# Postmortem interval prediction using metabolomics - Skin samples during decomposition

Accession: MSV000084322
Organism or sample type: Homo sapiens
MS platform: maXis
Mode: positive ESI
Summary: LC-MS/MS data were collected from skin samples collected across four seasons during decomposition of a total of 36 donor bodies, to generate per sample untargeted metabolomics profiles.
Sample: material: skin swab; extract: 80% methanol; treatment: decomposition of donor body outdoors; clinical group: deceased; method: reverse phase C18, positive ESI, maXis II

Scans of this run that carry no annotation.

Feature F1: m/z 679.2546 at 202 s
m/z	RelativeIntensity [%]
195.1207	2
335.1829	5
337.0003	3
337.1021	55
337.1589	3
338.1023	8
351.2211	3
357.0848	2
364.1829	2
365.1355	100
366.1434	19
367.1327	5
367.1644	2
367.2112	6

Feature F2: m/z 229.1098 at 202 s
m/z	RelativeIntensity [%]
96.0826	12
105.0315	19
111.0855	9
149.0362	7
149.0588	100
150.0718	18
176.1048	12
189.1127	19
190.1100	15
197.0032	10
204.0530	7
211.0936	29
211.1279	8
211.1474	14

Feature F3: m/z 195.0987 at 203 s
m/z	RelativeIntensity [%]
95.0858	8
97.1039	7
136.0022	6
149.0918	19
176.0287	13
178.1159	17
179.1075	15
195.0978	100

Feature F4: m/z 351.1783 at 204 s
m/z	RelativeIntensity [%]
127.0353	14
209.0588	13
209.0758	18
235.0901	100
236.0956	19
266.0962	14
277.1061	22
293.1414	24
311.1938	16
317.1750	17
333.2091	19
334.2879	19
349.1697	39
349.2047	60

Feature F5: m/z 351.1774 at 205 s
m/z	RelativeIntensity [%]
123.0770	9
137.0660	9
209.0667	13
235.0928	100
236.0926	9
251.1260	10
277.1167	13
292.1113	8
293.1348	14
307.1421	13
333.2083	20
349.0993	18
349.1620	47
349.1989	23

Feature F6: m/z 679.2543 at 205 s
m/z	RelativeIntensity [%]
247.1360	3
335.1747	5
336.1809	3
337.1015	64
338.0550	3
338.1113	6
339.1208	3
351.1983	7
361.1673	3
365.1358	100
365.1873	8
366.1395	22
367.1442	4
367.2071	4

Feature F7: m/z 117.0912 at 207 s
m/z	RelativeIntensity [%]
89.0613	21
117.0894	100

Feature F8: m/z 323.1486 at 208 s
m/z	RelativeIntensity [%]
123.0823	5
134.1162	4
135.0905	5
140.1041	5
145.0809	5
149.1333	5
173.1379	4
240.0482	6
247.1572	4
289.2192	5
305.1251	5
307.1905	5
321.1601	6
323.1462	100

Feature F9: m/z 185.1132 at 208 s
m/z	RelativeIntensity [%]
122.1017	4
125.0970	11
127.0871	10
137.0103	12
149.1321	11
160.9078	12
163.1004	17
163.1177	31
164.1089	10
166.0682	8
185.1147	100

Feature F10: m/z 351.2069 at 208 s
m/z	RelativeIntensity [%]
105.0086	6
109.0673	6
167.0569	5
187.0690	8
203.1284	6
207.1021	6
233.0874	5
293.1378	6
309.0901	8
331.2183	5
335.2161	7
349.1597	17
349.2072	25
351.2112	100

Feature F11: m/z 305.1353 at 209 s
m/z	RelativeIntensity [%]
129.0933	5
139.0736	4
165.0564	5
187.1108	5
201.1314	5
206.1264	5
247.1754	7
255.0575	6
267.0870	4
281.0650	4
286.0944	6
303.1182	14
303.2198	4
305.1333	100

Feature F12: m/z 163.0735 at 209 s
m/z	RelativeIntensity [%]
105.0317	34
106.0400	6
163.0733	100

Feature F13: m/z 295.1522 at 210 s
m/z	RelativeIntensity [%]
105.0237	20
109.1042	25
151.0633	15
157.0987	13
165.0874	18
175.1596	14
179.0003	13
211.1026	21
212.0362	11
213.0825	11
233.0901	21
277.1318	17
293.1711	36
295.1483	100

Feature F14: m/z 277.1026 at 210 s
m/z	RelativeIntensity [%]
98.9756	57
105.0330	61
139.0815	67
143.1077	62
149.0501	63
159.0010	61
179.0862	65
185.0562	70
188.1564	64
196.9831	100
235.1683	76
259.0992	58
272.2032	60
275.1049	79

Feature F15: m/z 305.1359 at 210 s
m/z	RelativeIntensity [%]
89.0213	5
97.1000	6
156.1048	6
159.1115	6
221.1143	7
237.0652	5
247.1087	5
263.1004	7
265.1005	5
267.0876	5
285.1680	5
303.1165	9
303.1479	7
305.1321	100

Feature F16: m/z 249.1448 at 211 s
m/z	RelativeIntensity [%]
105.0389	4
109.0577	3
135.0802	4
153.0599	5
163.0830	4
177.1616	3
178.9722	2
231.0649	3
231.1040	3
231.1532	4
249.1443	100

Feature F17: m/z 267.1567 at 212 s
m/z	RelativeIntensity [%]
123.0155	9
123.0742	9
139.1178	8
183.0889	11
205.1271	7
209.1099	9
216.0765	8
221.0717	7
249.1456	8
249.1889	10
251.1585	15
263.0933	10
265.1278	18
267.1549	100

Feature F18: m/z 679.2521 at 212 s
m/z	RelativeIntensity [%]
335.1813	2
337.1046	48
338.1099	7
365.0211	3
365.0526	3
365.1351	100
366.1360	19
367.1304	4

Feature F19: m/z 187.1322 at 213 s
m/z	RelativeIntensity [%]
75.0088	13
96.0890	11
123.1033	10
123.1225	8
127.0469	10
141.0919	11
145.1083	12
163.1176	13
169.1137	14
170.1279	11
181.0990	8
187.1304	100

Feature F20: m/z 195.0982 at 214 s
m/z	RelativeIntensity [%]
107.0670	9
125.0588	7
131.0888	15
133.0834	6
149.1418	12
167.0759	11
178.1312	13
195.0965	100

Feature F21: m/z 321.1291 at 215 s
m/z	RelativeIntensity [%]
123.0209	5
123.0416	4
127.9993	6
201.1329	7
233.0318	6
234.1194	6
255.1688	4
263.0883	4
277.1294	4
285.0674	4
299.9051	7
303.1833	7
304.2042	5
321.1293	100

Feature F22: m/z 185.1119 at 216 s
m/z	RelativeIntensity [%]
97.0423	6
97.0701	7
109.0619	10
121.1036	3
125.0959	11
131.9655	9
132.0748	12
143.9593	12
145.0741	7
161.9105	12
163.1148	34
167.1021	21
181.1295	7
185.1131	100

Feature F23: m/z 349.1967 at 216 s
m/z	RelativeIntensity [%]
83.0868	4
97.0718	4
99.0439	4
147.1116	5
209.1127	5
276.1864	4
296.1522	4
304.1017	4
331.1430	7
331.1787	6
333.1701	6
347.1898	6
347.2610	6
349.1934	100

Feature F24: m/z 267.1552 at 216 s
m/z	RelativeIntensity [%]
97.0804	8
105.0254	9
121.0958	13
133.0600	8
168.0902	8
195.1307	9
209.1266	7
218.9956	7
223.2002	9
247.0991	9
249.1466	8
250.1413	10
265.1401	11
267.1521	100

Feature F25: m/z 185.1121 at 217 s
m/z	RelativeIntensity [%]
90.9440	8
110.0694	9
121.0820	8
125.0555	7
145.0846	9
163.0776	9
163.0925	7
163.1173	19
167.1089	12
168.1072	5
169.0823	10
169.1124	4
181.0908	5
185.1157	100

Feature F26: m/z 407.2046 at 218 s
m/z	RelativeIntensity [%]
173.9952	10
209.0832	13
245.1363	16
251.1263	16
252.1205	10
265.1503	9
283.1709	9
293.1253	11
389.2009	12
391.1792	13
405.1420	9
405.1901	15
405.2274	12
407.2076	100

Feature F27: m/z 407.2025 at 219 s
m/z	RelativeIntensity [%]
131.0814	6
165.0582	7
168.1031	6
233.0712	6
249.1005	6
251.1288	7
252.0963	7
252.1380	9
307.1954	5
326.2107	5
391.2291	8
405.1825	24
405.2298	8
407.2037	100

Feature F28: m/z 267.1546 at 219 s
m/z	RelativeIntensity [%]
96.0662	10
135.0155	7
155.1010	8
180.1029	9
193.0494	8
205.1059	7
209.1112	9
211.0993	8
231.1076	15
233.2331	10
247.2136	7
249.1142	9
249.1482	12
267.1566	100

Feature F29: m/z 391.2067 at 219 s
m/z	RelativeIntensity [%]
173.0596	10
175.0849	9
231.1271	9
233.0739	19
234.1139	9
245.1320	11
251.1267	17
277.0702	9
364.1036	10
373.1802	11
373.1991	17
389.2098	26
389.2475	100
391.2042	92

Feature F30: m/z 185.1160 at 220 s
m/z	RelativeIntensity [%]
127.0994	21
141.0513	18
163.1136	31
166.0918	21
167.1040	17
179.9870	39
181.1275	14
185.1147	100

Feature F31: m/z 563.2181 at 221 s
m/z	RelativeIntensity [%]
233.0699	5
249.0339	5
249.1090	36
249.1504	8
251.1212	6
325.1320	6
337.0131	9
337.0985	100
338.1100	29
353.1245	4
353.1497	5
354.1942	4
365.1355	13
561.1835	6

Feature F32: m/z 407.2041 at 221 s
m/z	RelativeIntensity [%]
91.0554	6
93.0203	7
95.0822	7
149.0631	7
163.0784	13
237.1380	7
247.1056	8
249.1106	15
251.0970	11
251.1257	48
333.1776	8
389.1846	8
405.1909	21
407.2003	100

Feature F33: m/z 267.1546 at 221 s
m/z	RelativeIntensity [%]
77.0383	10
111.0809	9
155.1084	11
189.1030	10
203.0403	10
223.1297	7
239.0438	6
239.1502	6
249.0780	6
249.0940	6
249.1536	8
251.0897	6
265.1379	7
267.1532	100

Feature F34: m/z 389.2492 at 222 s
m/z	RelativeIntensity [%]
187.0773	45
217.0754	81
218.0868	45
227.1056	43
227.1288	61
241.0966	47
265.0787	44
297.1102	45
351.1367	48
352.1212	46
357.1302	43
369.1313	100
387.1706	63
387.2552	51

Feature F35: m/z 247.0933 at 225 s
m/z	RelativeIntensity [%]
132.9390	5
141.0919	10
169.0774	14
171.0981	20
175.0352	13
201.1182	14
207.0919	12
219.0546	15
247.0947	100

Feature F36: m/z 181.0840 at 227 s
m/z	RelativeIntensity [%]
93.0699	18
99.0331	14
107.0802	14
135.0792	12
139.0771	8
141.9595	10
163.0746	8
164.0818	11
165.1009	9
181.0829	100

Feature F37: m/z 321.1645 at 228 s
m/z	RelativeIntensity [%]
105.0365	9
121.0221	9
124.0411	12
137.1363	11
155.0978	7
157.1606	8
179.0425	7
203.0724	12
238.9899	9
261.0802	7
280.0948	8
287.1658	6
319.1440	20
321.1660	100

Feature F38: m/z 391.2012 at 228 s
m/z	RelativeIntensity [%]
121.0698	18
126.0610	17
185.0946	16
233.0793	36
245.1153	15
248.0407	15
254.0795	17
289.1319	29
293.2115	17
334.1596	17
357.1926	27
373.2148	18
389.1675	15
391.2036	100

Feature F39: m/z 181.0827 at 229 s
m/z	RelativeIntensity [%]
105.0323	8
107.0675	8
110.0570	10
123.0363	6
135.0766	8
159.9761	10
181.0859	100

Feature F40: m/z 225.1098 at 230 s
m/z	RelativeIntensity [%]
95.0503	14
164.0742	15
165.0940	19
183.0986	15
189.0661	18
190.0938	16
206.0888	22
206.1063	20
207.1050	23
207.1320	14
208.1458	13
209.0814	16
217.0509	16
225.1105	100

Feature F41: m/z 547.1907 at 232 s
m/z	RelativeIntensity [%]
233.0747	14
335.1783	3
336.1778	2
336.9973	3
337.1024	100
338.1064	29
339.1029	5

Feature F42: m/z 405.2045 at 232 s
m/z	RelativeIntensity [%]
157.0895	34
187.0938	26
199.0949	19
213.1096	63
217.1030	26
227.1292	39
231.1237	46
245.1385	27
369.1961	29
385.2178	19
387.1896	100
388.2145	48
403.1807	23
403.2319	25

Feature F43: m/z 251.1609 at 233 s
m/z	RelativeIntensity [%]
139.0340	8
163.0333	7
169.1329	10
177.1256	4
191.1014	7
192.1723	7
223.0686	6
233.1622	6
235.1277	8
238.1614	10
249.1235	6
251.1631	100

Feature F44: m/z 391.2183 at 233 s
m/z	RelativeIntensity [%]
97.0859	22
123.0789	21
157.0869	23
178.0887	21
203.1272	40
217.1461	49
227.1262	30
231.1155	36
232.1293	20
245.1336	53
291.1166	20
355.2039	49
373.2162	100
389.1854	59

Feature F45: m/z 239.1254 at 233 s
m/z	RelativeIntensity [%]
81.0627	9
105.0315	37
111.0875	8
117.0943	13
153.0963	10
160.9883	13
163.0744	76
164.0723	15
203.1192	9
205.0933	24
220.1750	8
222.1221	7
223.1565	12
239.1229	100

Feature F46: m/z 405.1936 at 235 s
m/z	RelativeIntensity [%]
149.0072	16
149.0507	17
227.1225	27
233.0676	22
243.1321	25
261.0873	21
291.1936	17
346.0722	30
387.1779	23
388.2010	16
389.2104	18
403.1220	19
403.1714	18
405.1889	100

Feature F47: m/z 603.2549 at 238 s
m/z	RelativeIntensity [%]
261.1042	28
262.0985	6
289.1029	3
337.1014	4
339.1140	5
361.1523	4
365.0620	5
365.1378	100
366.1236	14
367.1368	4
391.1764	3
408.0476	3
409.1405	4
416.1318	3

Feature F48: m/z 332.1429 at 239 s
m/z	RelativeIntensity [%]
105.0324	11
149.0570	100
150.0666	13
150.0937	8
177.1301	9
189.1216	15
212.1926	9
233.0895	13
241.0437	10
267.1299	9
279.2258	11
297.2482	8
315.1174	12
330.2632	10

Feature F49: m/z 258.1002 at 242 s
m/z	RelativeIntensity [%]
105.0352	53
157.0617	14
160.9883	46
163.0760	54
164.0494	14
164.0791	30
191.0527	19
197.0125	53
211.0281	16
215.0210	100
239.1280	19
240.1323	45
249.0905	12
258.0996	93

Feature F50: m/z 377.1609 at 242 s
m/z	RelativeIntensity [%]
105.0324	24
149.0606	9
160.9904	23
179.0056	12
191.0538	6
197.0096	7
215.0175	14
249.0991	12
258.0999	100
267.1169	6
295.0805	16
313.0981	27
314.1051	6
377.1562	8

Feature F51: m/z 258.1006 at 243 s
m/z	RelativeIntensity [%]
105.0174	25
105.0347	95
106.0419	28
145.1248	24
163.0659	58
164.0713	48
165.0807	23
178.9879	27
197.0153	100
209.0694	24
215.0242	99
226.8260	24
239.1271	23
240.1031	30

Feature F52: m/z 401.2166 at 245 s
m/z	RelativeIntensity [%]
171.0955	11
175.0997	29
189.1210	14
213.1109	12
227.1159	13
283.0574	9
291.1981	12
295.0881	9
303.1137	13
321.0577	12
365.2204	13
399.2268	15
399.3038	13
401.2122	100

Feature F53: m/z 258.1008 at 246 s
m/z	RelativeIntensity [%]
117.0911	30
118.0900	33
160.9859	42
163.0734	68
164.0797	36
179.0005	30
191.0604	34
197.0102	55
209.0742	26
215.0199	100
239.1261	27
240.1320	81
241.1423	28
258.1002	79

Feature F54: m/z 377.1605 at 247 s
m/z	RelativeIntensity [%]
105.0303	34
149.0583	23
160.9918	24
191.0614	13
197.0757	18
206.0723	13
215.0136	17
258.0997	100
277.0613	15
295.0575	15
295.0839	18
313.0891	17
357.2239	17
360.2589	13

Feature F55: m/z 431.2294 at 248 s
m/z	RelativeIntensity [%]
160.9881	19
163.0573	42
163.0721	77
164.0112	18
185.0776	19
189.1082	21
189.1238	19
199.1152	21
227.1273	100
245.1368	33
261.1218	20
413.2112	94
414.1951	22
428.2618	19

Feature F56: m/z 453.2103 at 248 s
m/z	RelativeIntensity [%]
105.0300	15
151.0445	16
163.0831	22
209.0808	26
261.1190	17
263.0932	18
267.1620	15
309.1640	20
311.1897	18
333.1259	16
340.2471	15
451.1661	31
451.2662	100
453.2061	93

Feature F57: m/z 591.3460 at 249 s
m/z	RelativeIntensity [%]
243.1957	5
249.1544	7
259.0921	10
261.1060	100
262.1056	24
337.1062	9
351.2006	10
352.2047	10
353.1712	8
353.2295	93
354.2236	20
355.2122	5
365.1421	12
589.2836	6

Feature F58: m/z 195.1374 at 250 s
m/z	RelativeIntensity [%]
91.0536	11
93.0651	13
95.0786	9
107.0841	17
121.0934	11
123.1143	31
132.0909	19
133.1024	31
135.1168	25
149.1301	30
167.1472	10
177.0956	13
177.1331	10
195.1346	100

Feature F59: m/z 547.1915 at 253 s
m/z	RelativeIntensity [%]
99.0420	3
165.0932	6
233.0843	15
234.0837	7
251.1170	4
255.1193	3
309.1490	6
323.0814	4
329.1142	4
337.1037	100
338.1079	25
418.1438	4
545.2059	5
545.2691	5

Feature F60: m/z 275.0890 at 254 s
m/z	RelativeIntensity [%]
125.0489	35
141.0852	100
157.0840	43
159.0971	62
168.1199	40
195.1661	57
213.1224	37
229.1460	54
229.1880	49
231.1333	41
233.0170	35
242.0723	40
263.0495	60
273.1957	55

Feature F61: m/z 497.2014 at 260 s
m/z	RelativeIntensity [%]
175.1135	8
193.1255	10
259.0808	19
261.1101	100
262.1155	13
317.1266	7
325.1508	7
337.1061	9
377.1498	28
383.1743	8
437.1722	13
495.1577	12
495.2076	13
497.1955	95

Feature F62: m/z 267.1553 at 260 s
m/z	RelativeIntensity [%]
135.0316	8
135.0839	6
155.1099	6
156.0947	10
169.1098	7
173.1256	7
175.1526	6
197.0738	8
207.0915	6
230.1289	6
238.0280	6
244.0518	6
251.2110	7
267.1545	100

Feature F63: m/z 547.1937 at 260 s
m/z	RelativeIntensity [%]
107.0579	2
109.0250	2
233.0310	3
233.0776	18
261.1058	2
262.1147	3
293.1685	2
335.1840	3
337.0249	5
337.1021	100
338.0563	6
338.1078	22
339.1050	3
401.2274	2

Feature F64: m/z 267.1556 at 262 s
m/z	RelativeIntensity [%]
123.0773	7
125.0994	9
135.0892	6
153.0541	7
167.0447	5
189.0531	6
190.1301	5
221.0893	9
231.1372	5
232.1370	7
249.1140	7
256.0479	5
265.1862	6
267.1534	100

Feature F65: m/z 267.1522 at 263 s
m/z	RelativeIntensity [%]
139.0692	7
172.1077	6
175.0219	6
213.0367	2
226.0329	6
235.0850	13
248.1649	11
248.2064	7
249.0706	3
251.1284	6
251.2024	6
253.0347	9
265.2278	10
267.1538	100

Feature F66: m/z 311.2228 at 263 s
m/z	RelativeIntensity [%]
141.1271	29
144.1144	31
163.1139	45
177.1287	27
209.1570	28
253.1604	29
267.1755	28
270.1553	31
275.1968	56
276.1594	29
293.2049	100
295.2204	29
309.1296	55
309.1784	32

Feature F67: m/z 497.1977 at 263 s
m/z	RelativeIntensity [%]
101.0956	6
119.0377	6
233.0750	23
259.0907	8
260.0891	6
261.1082	73
337.0983	17
377.1472	6
400.1079	6
437.1277	12
437.1736	11
437.1878	12
438.1778	9
497.1967	100

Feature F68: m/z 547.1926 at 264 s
m/z	RelativeIntensity [%]
99.0072	3
157.1002	3
171.0452	3
233.0770	16
261.1094	5
277.1042	3
311.2132	4
335.1813	3
337.1041	100
338.1041	17
339.0720	3
339.1108	4
545.2269	3
545.2745	3

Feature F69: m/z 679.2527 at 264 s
m/z	RelativeIntensity [%]
335.1827	4
337.1034	66
338.1058	10
351.2062	3
353.2242	5
365.1349	100
365.1986	2
366.0727	2
366.1384	18
367.1400	6
677.3690	2

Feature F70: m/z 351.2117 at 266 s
m/z	RelativeIntensity [%]
81.0577	4
95.0789	4
97.0314	5
99.0288	5
109.0728	4
167.0317	5
174.1226	3
177.1183	3
181.1274	4
187.1135	4
255.0916	4
300.1005	3
349.1919	10
351.2115	100

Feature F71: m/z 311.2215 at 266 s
m/z	RelativeIntensity [%]
93.0657	100
123.0657	62
127.0735	65
133.0928	82
155.1146	71
215.1775	66
271.2691	84
275.1566	64
275.2081	94
292.1637	70
292.1995	65
293.1848	83
309.1595	75
309.1985	61

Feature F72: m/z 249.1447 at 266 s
m/z	RelativeIntensity [%]
116.0704	8
125.0805	3
125.0926	4
129.0524	5
151.0760	7
175.1124	6
187.1055	8
189.0970	4
196.9969	6
212.0973	6
232.1306	6
233.1285	4
249.1464	100

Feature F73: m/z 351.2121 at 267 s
m/z	RelativeIntensity [%]
99.0354	4
105.0338	3
149.0625	4
154.0953	4
197.0326	4
199.1004	5
223.1212	3
289.1754	4
324.0187	4
335.2096	4
349.1556	10
349.2050	17
349.2408	3
351.2119	100

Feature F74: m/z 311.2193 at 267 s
m/z	RelativeIntensity [%]
116.0172	25
118.0312	30
166.9560	38
189.1158	23
231.1624	34
254.0619	24
275.2044	32
279.0697	25
291.2045	37
293.1887	42
293.2188	31
294.2181	25
309.1949	30
311.2159	100

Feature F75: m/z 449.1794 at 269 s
m/z	RelativeIntensity [%]
125.0924	4
233.0729	8
239.1276	5
241.1417	5
245.1193	5
247.0300	4
259.1483	7
333.0679	7
411.1970	4
429.2190	5
433.2148	5
447.2038	6
447.2472	12
449.1732	100

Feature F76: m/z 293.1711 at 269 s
m/z	RelativeIntensity [%]
95.0906	84
111.0738	66
111.1504	50
123.0426	80
127.0758	89
165.0902	60
183.1085	82
189.1332	66
201.0416	52
235.1321	60
247.0847	100
259.1696	51
275.1909	89
277.1894	73

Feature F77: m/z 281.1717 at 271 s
m/z	RelativeIntensity [%]
91.0556	9
107.0856	10
135.1101	9
151.0755	9
168.1154	9
169.1101	8
171.0540	8
181.1629	11
201.0678	11
215.0192	10
263.1469	11
263.1775	9
264.1699	9
281.1733	100

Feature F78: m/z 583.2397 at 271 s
m/z	RelativeIntensity [%]
95.0521	8
201.1224	9
202.1068	5
267.1587	7
283.1239	8
343.1341	5
365.1465	7
403.1687	8
463.1917	19
464.2004	7
523.2104	26
581.3176	7
581.3543	6
583.2373	100

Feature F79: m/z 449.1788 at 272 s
m/z	RelativeIntensity [%]
229.0792	7
241.1298	8
245.1396	16
249.1539	6
256.0870	5
333.0735	5
333.1055	5
375.1518	4
429.2661	5
446.2348	4
447.1831	5
447.2491	6
447.2855	7
449.1832	100

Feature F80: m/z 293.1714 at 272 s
m/z	RelativeIntensity [%]
111.0850	100
111.1138	43
123.0402	95
139.0495	47
151.0501	45
158.0734	47
183.0821	44
183.1008	77
190.1226	51
233.1196	59
235.1186	49
277.2157	46
281.0833	59
287.1161	44

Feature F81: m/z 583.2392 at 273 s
m/z	RelativeIntensity [%]
145.0493	4
201.1252	13
261.1487	5
267.1523	20
283.1336	4
337.1023	8
463.1910	13
464.1889	5
523.2089	10
524.2131	7
581.2632	6
581.2974	6
581.3403	9
583.2416	100

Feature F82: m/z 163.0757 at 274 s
m/z	RelativeIntensity [%]
105.0309	44
107.0667	11
135.0481	5
146.0209	8
152.9829	6
163.0734	100

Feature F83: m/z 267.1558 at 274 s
m/z	RelativeIntensity [%]
96.0242	7
138.1172	8
159.1165	11
167.1006	8
173.0276	7
184.1447	8
215.1828	8
249.1506	9
251.1396	8
251.1661	11
251.1942	12
261.1151	7
265.1189	7
267.1559	100

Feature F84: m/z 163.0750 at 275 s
m/z	RelativeIntensity [%]
105.0080	3
105.0348	42
163.0734	100

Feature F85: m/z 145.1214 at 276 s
m/z	RelativeIntensity [%]
85.0832	9
89.0609	61
97.0979	9
103.0698	16
107.0837	9
108.0794	7
109.0992	13
115.0619	9
122.0191	13
145.1198	100

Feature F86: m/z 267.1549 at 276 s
m/z	RelativeIntensity [%]
95.0876	6
157.1322	6
163.1123	5
191.1405	6
197.0523	5
199.0607	7
209.0977	5
209.1169	5
215.0598	6
237.0952	5
249.1487	6
251.1423	9
251.1921	9
267.1534	100

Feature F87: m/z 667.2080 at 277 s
m/z	RelativeIntensity [%]
271.1017	3
309.9946	3
335.2144	6
336.1908	3
337.1037	56
338.1013	7
343.1140	4
351.1523	3
351.1765	3
353.0979	100
353.2336	5
354.1028	22
365.0924	4
427.2065	3

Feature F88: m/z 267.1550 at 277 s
m/z	RelativeIntensity [%]
83.0819	7
109.0609	6
131.0692	9
135.1076	6
136.0752	9
173.0894	6
181.0495	8
181.1186	10
197.0095	7
233.1906	5
247.1572	6
250.1484	7
251.2014	13
267.1539	100

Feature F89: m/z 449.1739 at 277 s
m/z	RelativeIntensity [%]
143.1121	23
149.0591	37
151.0717	30
233.0780	57
239.1247	26
261.1087	35
291.1179	23
316.1429	21
334.0805	21
406.1649	23
447.1258	23
447.2352	45
447.2573	51
449.1766	100

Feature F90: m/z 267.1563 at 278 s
m/z	RelativeIntensity [%]
89.0511	16
153.0898	13
154.0168	11
195.0823	10
197.0358	17
207.0570	11
209.1565	13
238.2028	11
248.1342	15
249.1805	10
251.2050	25
265.1406	18
265.2531	12
267.1559	100

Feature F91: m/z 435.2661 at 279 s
m/z	RelativeIntensity [%]
152.0483	7
189.1005	7
227.1277	10
230.0974	6
254.0659	8
317.1455	7
332.2046	6
347.1984	7
399.1344	7
399.2046	7
415.2096	11
433.1949	11
433.2330	18
435.2669	100
